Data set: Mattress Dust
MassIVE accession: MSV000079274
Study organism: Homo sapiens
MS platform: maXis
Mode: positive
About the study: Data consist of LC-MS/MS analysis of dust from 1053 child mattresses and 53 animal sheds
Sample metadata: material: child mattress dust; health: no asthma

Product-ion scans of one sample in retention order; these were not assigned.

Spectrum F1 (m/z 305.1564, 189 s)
# other peaks [0-10%]
303.026 / 284.039 / 281.025 / 276.049 / 266.038 / 226.071 / 211.083 / 195.090 / 194.084 / 193.080 / 193.023 / 166.065
# main peaks [10-100%]
305.156 / 275.046

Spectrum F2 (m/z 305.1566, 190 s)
# other peaks [0-10%]
303.024 / 299.032 / 284.047 / 276.053 / 272.049 / 267.043 / 233.034 / 227.078 / 211.087 / 195.089 / 194.084 / 193.072 / 193.020 / 184.017 / 166.005 / 157.004
# main peaks [10-100%]
305.156 / 275.047 / 226.072

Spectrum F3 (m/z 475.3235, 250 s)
# main peaks [10-100%]
475.326

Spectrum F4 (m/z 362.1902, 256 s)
# main peaks [10-100%]
362.189 / 361.215

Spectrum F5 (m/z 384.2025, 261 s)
# main peaks [10-100%]
384.201 / 382.198

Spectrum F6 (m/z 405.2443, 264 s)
# other peaks [0-10%]
403.709 / 383.003 / 367.987 / 346.989
# main peaks [10-100%]
405.244 / 403.222 / 364.995

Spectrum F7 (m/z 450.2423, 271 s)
# other peaks [0-10%]
447.735 / 447.232 / 221.130 / 177.113 / 133.085
# main peaks [10-100%]
450.243 / 144.076

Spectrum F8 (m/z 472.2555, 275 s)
# other peaks [0-10%]
469.762 / 355.060 / 177.113 / 144.079
# main peaks [10-100%]
472.257

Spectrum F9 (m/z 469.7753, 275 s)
# main peaks [10-100%]
447.229 / 277.091 / 177.110 / 174.070 / 144.077 / 133.086

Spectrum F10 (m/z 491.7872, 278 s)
# main peaks [10-100%]
188.104 / 177.111 / 144.076 / 133.083 / 122.062

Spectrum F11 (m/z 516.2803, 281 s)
# other peaks [0-10%]
513.770 / 513.267 / 233.071 / 221.137 / 144.075
# main peaks [10-100%]
516.279

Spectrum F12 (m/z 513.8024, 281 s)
# main peaks [10-100%]
221.139 / 177.112 / 166.088 / 133.086

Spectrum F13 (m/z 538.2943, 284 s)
# other peaks [0-10%]
535.293 / 451.484 / 177.117 / 166.090 / 133.086
# main peaks [10-100%]
538.294 / 535.781

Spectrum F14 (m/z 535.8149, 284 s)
# main peaks [10-100%]
534.260 / 177.109 / 144.074

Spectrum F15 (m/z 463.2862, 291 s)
# other peaks [0-10%]
253.138 / 223.134 / 178.087
# main peaks [10-100%]
463.287 / 283.149 / 207.097 / 177.089

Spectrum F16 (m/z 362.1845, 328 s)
# other peaks [0-10%]
332.135 / 320.129 / 319.125
# main peaks [10-100%]
362.185 / 318.123

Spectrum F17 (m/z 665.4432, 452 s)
# main peaks [10-100%]
665.442

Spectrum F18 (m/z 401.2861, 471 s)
# other peaks [0-10%]
298.299 / 282.250 / 281.245 / 240.236 / 239.235 / 109.100 / 95.086
# main peaks [10-100%]
401.286 / 297.296 / 296.294

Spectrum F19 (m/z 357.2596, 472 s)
# other peaks [0-10%]
297.296 / 282.276
# main peaks [10-100%]
357.260 / 296.290

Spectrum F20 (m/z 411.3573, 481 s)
# other peaks [0-10%]
372.169 / 371.158 / 299.230 / 281.223 / 169.097 / 154.056 / 142.083 / 109.065
# main peaks [10-100%]
282.205 / 187.108 / 171.084 / 170.081 / 153.055 / 152.070 / 125.060 / 124.076

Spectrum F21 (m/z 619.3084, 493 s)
# other peaks [0-10%]
617.367 / 499.361 / 177.110
# main peaks [10-100%]
619.310

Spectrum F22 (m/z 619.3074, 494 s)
# other peaks [0-10%]
617.369 / 500.357 / 499.354
# main peaks [10-100%]
619.308

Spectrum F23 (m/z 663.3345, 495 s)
# other peaks [0-10%]
543.386
# main peaks [10-100%]
663.336

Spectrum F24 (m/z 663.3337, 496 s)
# other peaks [0-10%]
544.390 / 543.385
# main peaks [10-100%]
663.336

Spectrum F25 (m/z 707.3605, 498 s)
# other peaks [0-10%]
607.426 / 606.439
# main peaks [10-100%]
707.360

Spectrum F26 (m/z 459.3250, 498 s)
# main peaks [10-100%]
459.328

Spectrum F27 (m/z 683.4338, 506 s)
# other peaks [0-10%]
597.323
# main peaks [10-100%]
683.432

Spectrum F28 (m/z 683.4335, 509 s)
# other peaks [0-10%]
133.088
# main peaks [10-100%]
683.434

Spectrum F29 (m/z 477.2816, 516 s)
# other peaks [0-10%]
433.201 / 420.277 / 415.172 / 379.153 / 351.143 / 202.041
# main peaks [10-100%]
477.282 / 419.276

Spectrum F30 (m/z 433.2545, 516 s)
# other peaks [0-10%]
327.337
# main peaks [10-100%]
433.255

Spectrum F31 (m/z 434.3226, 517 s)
# other peaks [0-10%]
375.250
# main peaks [10-100%]
434.323

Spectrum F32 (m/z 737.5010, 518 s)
# main peaks [10-100%]
737.501

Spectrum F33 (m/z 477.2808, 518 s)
# other peaks [0-10%]
331.186
# main peaks [10-100%]
477.280 / 474.348 / 189.041 / 175.026

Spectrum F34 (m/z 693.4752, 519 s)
# other peaks [0-10%]
692.322
# main peaks [10-100%]
693.474

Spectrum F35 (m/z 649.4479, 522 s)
# other peaks [0-10%]
133.085
# main peaks [10-100%]
649.449

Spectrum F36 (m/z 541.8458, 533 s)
# other peaks [0-10%]
340.319 / 333.184 / 188.098 / 144.078 / 133.089
# main peaks [10-100%]
541.845

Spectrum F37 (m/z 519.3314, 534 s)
# other peaks [0-10%]
333.187 / 221.139 / 162.989 / 144.078
# main peaks [10-100%]
519.331 / 517.370 / 177.111 / 133.085

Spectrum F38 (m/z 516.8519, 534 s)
# main peaks [10-100%]
419.229 / 333.190 / 283.259 / 221.136 / 210.115 / 177.113 / 166.087 / 144.076 / 133.086 / 102.063

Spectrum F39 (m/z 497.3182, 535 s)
# other peaks [0-10%]
494.815 / 419.219 / 289.158 / 177.109 / 166.091 / 144.072 / 133.087
# main peaks [10-100%]
497.317

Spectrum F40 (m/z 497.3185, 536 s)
# other peaks [0-10%]
494.306 / 427.215 / 377.214 / 333.193 / 188.100 / 177.111 / 166.090 / 133.086
# main peaks [10-100%]
497.318
